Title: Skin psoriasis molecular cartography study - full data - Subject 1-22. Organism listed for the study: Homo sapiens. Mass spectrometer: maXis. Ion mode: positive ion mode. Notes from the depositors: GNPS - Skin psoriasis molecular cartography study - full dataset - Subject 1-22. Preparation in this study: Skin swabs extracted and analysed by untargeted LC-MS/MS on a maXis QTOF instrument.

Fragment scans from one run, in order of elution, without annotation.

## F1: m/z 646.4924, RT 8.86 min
mz = [87.0575,135.1331,137.0976,171.0855,213.1268,281.1866,347.2164,393.2726,419.6514,630.9547,643.4617,644.4586,644.4656,646.4922]
ab = [0.643,0.598,0.652,0.616,0.589,0.607,0.822,0.652,0.679,0.607,1.000,0.723,0.964,0.741]

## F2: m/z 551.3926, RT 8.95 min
mz = [111.0883,123.0435,125.0962,161.1251,185.8889,239.1259,239.2375,250.0953,263.2362,313.2805,407.2783,509.3134,549.4149,551.3933]
ab = [0.165,0.189,0.171,0.165,0.160,0.189,0.173,0.200,0.211,0.197,0.165,0.187,0.280,1.000]

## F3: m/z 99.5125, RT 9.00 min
mz = [88.0079,99.5118]
ab = [1.000,0.771]

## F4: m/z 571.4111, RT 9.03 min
mz = [75.0974,183.1018,243.1802,245.1434,295.1916,297.2026,301.2121,317.1735,318.1749,369.3344,379.2996,435.3521,568.4387,569.4456]
ab = [0.173,0.186,0.175,0.197,0.184,0.255,0.180,1.000,0.191,0.168,0.168,0.166,0.168,0.180]

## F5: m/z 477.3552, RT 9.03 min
mz = [95.0454,113.0983,125.0939,137.0137,143.0712,149.1322,177.0997,391.2981,432.7385,438.7847,460.3687,471.3874,475.3319,477.3540]
ab = [0.143,0.130,0.143,0.135,0.189,0.159,0.135,0.135,0.146,0.146,0.141,0.130,0.216,1.000]

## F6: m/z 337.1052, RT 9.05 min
mz = [108.0584,149.1334,151.0990,180.1872,191.0825,276.0333,283.7021,319.2957,321.3236,335.2078,337.1058]
ab = [0.533,0.408,0.433,0.608,0.400,0.400,0.567,0.425,0.350,0.600,1.000]

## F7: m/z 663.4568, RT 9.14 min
mz = [143.1117,159.9664,174.1544,203.1865,327.0779,383.1435,439.2078,495.2616,551.3240,607.3893,608.3832,660.4946,661.4620,663.4641]
ab = [0.282,0.263,0.260,0.317,0.844,0.359,0.622,0.294,0.935,0.489,0.405,0.313,0.725,1.000]

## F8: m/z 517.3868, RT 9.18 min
mz = [136.1195,181.0557,190.9097,233.1142,235.1291,278.8084,291.8296,389.7626,405.8397,413.7392,474.7000,476.2909,515.3721,517.3798]
ab = [0.239,0.255,0.227,1.000,0.251,0.171,0.191,0.195,0.239,0.187,0.199,0.223,0.283,0.530]

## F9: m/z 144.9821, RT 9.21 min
mz = [87.9109,103.9544,104.0481,105.9507,121.9660,122.1059,131.9655,132.9672,144.9794]
ab = [0.112,0.537,0.425,0.306,1.000,0.142,0.291,0.336,0.694]

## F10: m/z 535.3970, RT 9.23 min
mz = [158.9622,171.0959,184.8901,241.8458,307.1059,384.2363,384.4624,419.2426,475.2942,493.3565,510.3817,517.3325,533.3849,535.3943]
ab = [0.221,0.201,0.249,0.237,0.313,0.237,0.217,0.269,0.442,0.217,0.221,0.213,0.667,1.000]

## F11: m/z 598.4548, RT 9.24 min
mz = [87.0426,92.0137,105.0686,115.1127,157.1004,193.1409,214.1532,233.1759,243.1894,317.1700,319.1999,395.3618,413.3841,518.3030]
ab = [0.493,0.439,0.797,1.000,0.480,0.426,0.507,0.473,0.581,0.777,0.541,0.521,0.676,0.439]

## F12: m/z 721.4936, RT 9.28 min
mz = [130.1127,136.1100,141.1658,221.1707,277.2170,286.8618,303.2060,383.1497,495.2751,652.6600,717.4931,718.4932,718.5486,719.5077]
ab = [0.537,0.437,0.503,0.444,0.437,0.530,0.490,0.470,0.437,0.477,0.477,1.000,0.497,0.814]

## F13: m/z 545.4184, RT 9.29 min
mz = [96.0482,108.0895,156.9809,203.1809,204.9330,235.1715,257.1870,258.2146,261.1462,262.1446,345.2401,464.8114,543.3852,545.4200]
ab = [0.117,0.128,0.098,0.122,0.109,0.135,0.100,0.109,0.701,0.102,0.100,0.106,0.143,1.000]

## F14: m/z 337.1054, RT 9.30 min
mz = [151.0991,158.0712,185.9974,191.9079,318.1779,319.2817,320.9178,325.0334,335.1947,337.1021]
ab = [0.263,0.169,0.113,0.310,0.178,0.221,0.047,0.056,0.268,1.000]

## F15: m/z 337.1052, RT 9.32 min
mz = [139.9073,141.0194,167.9278,168.0386,184.8900,190.0397,202.9541,206.1242,209.1348,226.9553,295.1702,296.8633,333.6809,337.1032]
ab = [0.168,0.137,0.172,0.214,0.198,0.198,0.160,0.256,0.187,0.057,0.118,0.214,0.149,1.000]

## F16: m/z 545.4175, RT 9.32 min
mz = [101.0705,123.1118,215.1456,251.0518,261.1432,265.1768,385.1876,398.3450,411.3604,481.3755,482.2962,534.2458,543.4103,545.4200]
ab = [0.322,0.267,0.289,0.333,0.317,0.317,0.411,0.294,0.261,0.339,0.428,0.311,0.439,1.000]

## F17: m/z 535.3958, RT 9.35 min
mz = [123.1183,175.1103,193.1212,209.1230,209.1575,223.1408,223.1734,229.0954,242.8543,281.1360,284.8145,359.3241,533.3146,535.3977]
ab = [0.114,0.104,0.084,0.126,0.101,0.081,0.101,0.094,0.079,0.087,0.086,0.084,0.097,1.000]

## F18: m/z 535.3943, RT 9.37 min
mz = [142.9405,196.8718,203.0590,205.1123,227.2100,284.8202,398.3530,412.7325,466.7849,475.3840,493.7539,514.5082,533.4467,535.3974]
ab = [0.110,0.112,0.155,0.120,0.134,0.108,0.141,0.118,0.108,0.116,0.118,0.132,0.126,1.000]

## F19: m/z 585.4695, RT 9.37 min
mz = [117.0928,177.1236,189.1146,216.1382,233.1910,266.1651,289.2844,397.3490,398.3548,537.3059,543.4521,550.4911,583.4487,585.4706]
ab = [0.078,0.046,0.047,0.044,0.046,0.046,0.056,0.112,0.062,0.044,0.043,0.042,0.057,1.000]

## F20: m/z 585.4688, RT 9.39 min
mz = [115.1135,168.1108,184.8901,211.1521,235.1776,257.1933,295.2147,301.1672,374.2657,397.3453,411.3602,412.3641,583.4459,585.4698]
ab = [0.043,0.043,0.046,0.035,0.036,0.038,0.040,0.044,0.035,0.215,0.174,0.113,0.062,1.000]

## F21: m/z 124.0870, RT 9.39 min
mz = [91.0702,124.0859]
ab = [0.046,1.000]

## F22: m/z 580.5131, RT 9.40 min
mz = [97.1051,105.0767,117.0928,183.0996,185.1470,197.2276,264.2454,307.2487,313.3181,324.2919,369.1663,563.4840,578.3680,580.5190]
ab = [0.588,0.689,0.672,0.571,0.555,0.790,0.546,0.580,0.916,1.000,0.571,0.891,0.672,0.840]

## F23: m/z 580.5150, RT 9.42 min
mz = [113.1321,121.1019,177.1686,197.2263,218.9178,227.2011,255.2777,295.0815,303.8191,444.9025,562.5116,578.4531,580.5068,580.5210]
ab = [0.584,0.841,0.624,0.584,0.713,0.653,0.722,0.653,0.604,0.653,1.000,0.940,0.841,0.782]

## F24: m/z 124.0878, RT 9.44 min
mz = [123.0932,123.9449,123.9825,124.0423,124.0867]
ab = [0.140,0.027,0.057,0.095,1.000]

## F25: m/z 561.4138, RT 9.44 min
mz = [140.0744,158.9682,183.1508,227.2371,231.1163,261.1619,264.0678,276.0764,282.2945,344.7749,359.0197,544.5142,559.3782,561.4127]
ab = [0.133,0.129,0.121,0.100,0.102,0.157,0.108,0.155,0.178,0.112,0.108,0.129,0.189,1.000]

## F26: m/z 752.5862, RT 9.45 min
mz = [103.0528,133.0911,283.2617,291.1947,355.2816,375.3262,411.3669,480.2992,491.3497,508.4480,709.3929,749.5377,750.0734,750.5452]
ab = [0.636,1.000,0.919,0.697,0.636,0.697,0.950,0.596,0.586,0.768,0.717,0.808,0.768,0.717]

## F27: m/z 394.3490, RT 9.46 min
mz = [90.9752,111.1155,151.0135,151.1454,226.9480,274.7533,300.2811,303.2406,309.0389,322.2491,324.2625,336.2679,349.1664,394.3472]
ab = [0.109,0.096,0.085,0.071,0.143,0.085,0.081,0.101,0.085,0.136,0.078,0.085,0.113,1.000]

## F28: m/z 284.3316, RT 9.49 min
mz = [80.9456,109.0611,128.8822,157.1205,192.8731,244.8852,251.9064,256.9226,261.8950,266.8176,279.9021,280.8968,281.9039,284.3321]
ab = [0.209,0.126,0.182,0.194,0.166,0.162,0.206,0.182,0.300,0.190,0.237,0.162,0.198,1.000]

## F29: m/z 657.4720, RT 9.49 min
mz = [130.0901,301.7162,334.2298,342.2034,354.8996,362.9328,401.2269,402.2267,410.9174,411.3635,412.3661,546.6782,655.4821,655.5095]
ab = [0.207,0.242,0.181,0.187,0.189,0.195,0.510,0.242,0.195,1.000,0.376,0.198,0.254,0.335]

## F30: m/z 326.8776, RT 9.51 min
mz = [90.9765,158.9631,190.0318,209.0489,228.9216,238.0646,239.0379,240.8794,249.1345,251.9128,256.9546,263.8936,279.9116,302.9677]
ab = [0.375,1.000,0.386,0.318,0.330,0.312,0.233,0.307,0.290,0.489,0.278,0.244,0.500,0.267]

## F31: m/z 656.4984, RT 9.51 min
mz = [101.0967,117.0908,185.1202,266.2920,339.2935,388.2806,401.2285,402.2304,411.3609,412.3622,434.3784,611.0167,640.4386,653.4844]
ab = [0.189,0.231,0.172,0.255,0.151,0.165,0.375,0.401,1.000,0.255,0.153,0.170,0.156,0.196]

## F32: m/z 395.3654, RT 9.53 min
mz = [84.8917,105.0727,121.0976,123.1186,145.0989,147.1129,157.1030,158.9674,185.1769,226.9535,239.8006,311.8658,364.7149,395.3650]
ab = [0.294,0.364,0.358,0.289,0.321,0.305,0.326,0.433,0.396,0.332,0.401,0.396,0.283,1.000]

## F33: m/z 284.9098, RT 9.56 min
mz = [96.9250,117.9873,175.8613,199.8904,201.1036,202.8694,216.9211,220.8694,249.8659,256.8939,261.8918,271.2325,274.0258,283.1402]
ab = [0.656,1.000,0.689,0.934,0.967,0.623,0.836,0.459,0.672,0.787,0.803,0.770,0.721,0.984]

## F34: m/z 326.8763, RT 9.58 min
mz = [90.9818,158.9646,162.9039,168.1417,190.8930,253.1951,258.8858,261.8972,276.9391,279.9012,281.9103,288.0550,325.1910,325.2197]
ab = [1.000,0.898,0.444,0.454,0.426,0.574,0.481,0.769,0.500,0.509,0.444,0.463,0.435,0.491]

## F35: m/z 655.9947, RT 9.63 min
mz = [115.1125,117.0928,139.0760,173.1553,175.1294,214.1551,221.2532,243.1812,270.2245,290.7296,411.3683,412.3658,429.2787,653.4786]
ab = [0.971,0.780,0.491,0.780,1.000,0.613,0.619,0.827,0.462,0.434,0.757,0.509,0.509,0.740]

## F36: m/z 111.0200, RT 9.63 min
mz = [93.9708]
ab = [1.000]

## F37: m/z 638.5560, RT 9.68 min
mz = [121.0976,140.0697,153.1391,158.9598,184.8916,195.0020,216.9223,227.1995,241.2157,263.0383,277.1742,420.2544,615.4172,638.5498]
ab = [0.390,0.390,0.407,0.494,0.593,0.390,0.395,0.372,0.395,0.366,0.390,0.395,0.372,1.000]

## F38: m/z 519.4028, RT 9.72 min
mz = [112.9906,135.1170,181.2189,190.0207,190.9048,217.1127,256.9640,263.1626,263.1963,264.1604,358.8164,516.3364,517.4460,519.3972]
ab = [0.135,0.171,0.138,0.166,0.148,0.123,0.128,1.000,0.177,0.212,0.125,0.123,0.153,0.762]

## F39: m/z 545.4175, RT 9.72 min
mz = [80.9492,173.1590,199.2023,207.8949,233.1153,251.2505,263.1628,306.8981,319.2498,410.3453,526.0258,538.9249,543.3881,545.4158]
ab = [0.262,0.292,0.258,0.288,0.494,0.262,0.631,0.266,0.240,0.296,0.258,0.288,0.640,1.000]

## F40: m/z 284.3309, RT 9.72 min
mz = [109.0964,116.9703,216.9253,218.9149,226.0012,228.9034,233.9021,243.8845,279.9065]
ab = [0.504,0.372,1.000,0.233,0.333,0.434,0.310,0.388,0.907]

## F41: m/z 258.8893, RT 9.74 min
mz = [90.9780,91.9907,95.0803,133.0910,134.0537,160.0015,172.0097,192.9005,194.1892,215.1368,218.1007,225.1560,235.8964,257.1709]
ab = [1.000,0.181,0.170,0.133,0.096,0.234,0.090,0.255,0.314,0.261,0.234,0.277,0.255,0.298]

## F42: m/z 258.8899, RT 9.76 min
mz = [83.9164,90.9754,104.0097,135.0916,149.0972,162.1007,200.9993,208.9108,217.1450,241.2003,257.1649,257.3020]
ab = [0.396,1.000,0.416,0.455,0.535,0.634,0.386,0.515,0.525,0.426,0.149,0.545]

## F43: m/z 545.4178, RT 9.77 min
mz = [99.0819,217.0805,217.1186,263.1613,280.8835,403.2366,417.8292,446.7917,456.8400,480.8441,503.4312,541.5496,543.4480,545.4152]
ab = [0.246,0.257,0.295,0.366,0.235,0.246,0.246,0.273,0.268,0.257,0.333,0.333,0.295,1.000]

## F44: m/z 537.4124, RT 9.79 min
mz = [90.9756,135.0802,138.1006,171.1378,202.8584,268.9785,271.2493,282.2852,371.1688,408.7649,415.2088,453.8034,468.8076,537.4164]
ab = [0.165,0.154,0.154,0.128,0.133,0.136,0.305,0.136,0.177,0.149,0.141,0.149,0.141,1.000]

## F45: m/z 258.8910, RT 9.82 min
mz = [90.9775,91.9814,108.9885,113.0604,124.0890,137.0745,177.1212,190.8988,196.0252,201.0953,202.1030,235.0957,240.1643,257.1524]
ab = [1.000,0.636,0.322,0.264,0.562,0.355,0.355,0.413,0.364,0.322,0.488,0.446,0.264,0.463]

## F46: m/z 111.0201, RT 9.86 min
mz = [108.9405]
ab = [1.000]

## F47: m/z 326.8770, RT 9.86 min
mz = [90.9768,98.9611,120.9880,133.0886,158.9662,158.9861,190.8983,222.8619,235.9004,238.8776,279.9074,284.8214,286.9121,293.1685]
ab = [1.000,0.325,0.307,0.301,0.626,0.374,0.307,0.313,0.367,0.404,0.343,0.464,0.343,0.313]

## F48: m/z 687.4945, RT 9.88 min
mz = [81.0296,173.1541,214.1549,218.9235,233.1696,243.1775,261.2098,330.2398,429.3004,515.3367,678.4656,683.9655,685.4426,685.5027]
ab = [0.324,1.000,0.462,0.208,0.387,0.454,0.211,0.220,0.301,0.237,0.205,0.251,0.341,0.223]

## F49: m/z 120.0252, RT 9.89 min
mz = [91.6783,99.5156,112.9566]
ab = [0.043,1.000,0.307]

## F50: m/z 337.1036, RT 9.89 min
mz = [100.9187,146.9998,159.1301,218.1330,242.8545,255.0044,264.0255,269.8522,270.1005,289.8898,310.8972,320.1842,321.2166,337.1031]
ab = [0.181,0.203,0.241,0.284,0.224,0.168,0.168,0.198,0.190,0.220,0.164,0.185,0.172,1.000]

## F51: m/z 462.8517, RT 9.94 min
mz = [90.9793,104.0056,158.9651,217.7547,226.9559,270.7874,283.1804,328.2240,357.2216,367.8690,439.8437,443.8133,443.8427,460.5015]
ab = [0.322,0.347,1.000,0.432,0.627,0.288,0.381,0.593,0.305,0.288,0.254,0.381,0.297,0.076]

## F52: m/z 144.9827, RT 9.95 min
mz = [84.9601,102.9660,103.9572,121.9675,125.9860,128.0193,131.9628,144.9851]
ab = [0.229,0.278,0.265,1.000,0.216,0.245,0.196,0.727]

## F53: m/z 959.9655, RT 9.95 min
mz = [119.8690,169.0374,338.9232,435.0948,460.8082,491.5477,535.1469,577.4747,605.9795,873.5698,880.9829,890.6458,957.3961,959.9623]
ab = [0.189,0.159,0.199,0.186,0.162,0.182,0.203,0.159,0.182,0.213,0.267,0.166,0.169,1.000]

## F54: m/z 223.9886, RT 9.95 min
mz = [114.9577,116.9728,117.9799,132.9662,137.9601,140.9745,140.9962,143.9584,159.9468,161.9691,179.9814,184.9857,200.9735,202.9908]
ab = [0.562,0.556,0.430,0.394,0.226,0.233,0.330,0.778,0.219,0.939,0.495,0.473,1.000,0.391]

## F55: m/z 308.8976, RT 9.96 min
mz = [162.9064,201.8596,202.8777,218.8705,225.9084,232.8147,260.8898,267.1519,268.9159,283.8984,284.8988,286.9291,290.9002,306.9177]
ab = [0.529,0.529,0.725,0.628,0.588,0.549,0.921,0.618,1.000,0.529,0.657,0.706,0.618,0.725]

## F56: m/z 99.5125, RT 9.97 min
mz = [79.0174,86.1121,87.9712,88.0056,88.0231,89.0010,89.0187,90.0260,91.0293,96.0105,97.0100,97.0288,97.8902,98.0073]
ab = [0.341,0.070,0.056,0.235,0.893,0.088,0.062,0.058,0.067,0.206,1.000,0.332,0.065,0.395]

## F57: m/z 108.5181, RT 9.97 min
mz = [86.0052,87.0015,89.0065,89.9508,89.9649,90.9488,95.0086,96.0074,97.0286,98.0130,99.0126,100.0160,103.0689,106.0141]
ab = [0.198,0.207,0.153,0.189,0.174,0.204,0.198,0.207,0.195,1.000,0.228,0.168,0.195,0.225]

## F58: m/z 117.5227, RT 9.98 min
mz = [95.9527,97.0071,100.0061,100.0230,107.0215,110.9562,114.9621]
ab = [1.000,0.235,0.838,0.632,0.809,0.956,0.470]

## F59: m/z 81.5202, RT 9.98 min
mz = [79.0163]
ab = [1.000]

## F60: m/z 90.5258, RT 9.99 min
mz = [79.0181,80.9330,87.0051,88.0004,88.0227,88.0433,88.0955,88.9990]
ab = [0.459,0.046,0.182,0.089,1.000,0.084,0.029,0.103]

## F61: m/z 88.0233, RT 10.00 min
mz = [74.9407,86.0033,88.0246]
ab = [1.000,0.203,0.607]

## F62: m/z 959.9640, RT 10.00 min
mz = [200.0869,266.9049,374.7098,378.8967,383.0913,742.9464,751.5706,845.2877,853.2826,884.2427,884.9167,933.5872,957.8510,959.9672]
ab = [0.304,0.276,0.298,0.332,0.276,0.287,0.315,0.321,0.265,0.398,0.309,0.293,0.337,1.000]

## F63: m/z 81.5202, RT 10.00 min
mz = [79.0192]
ab = [1.000]
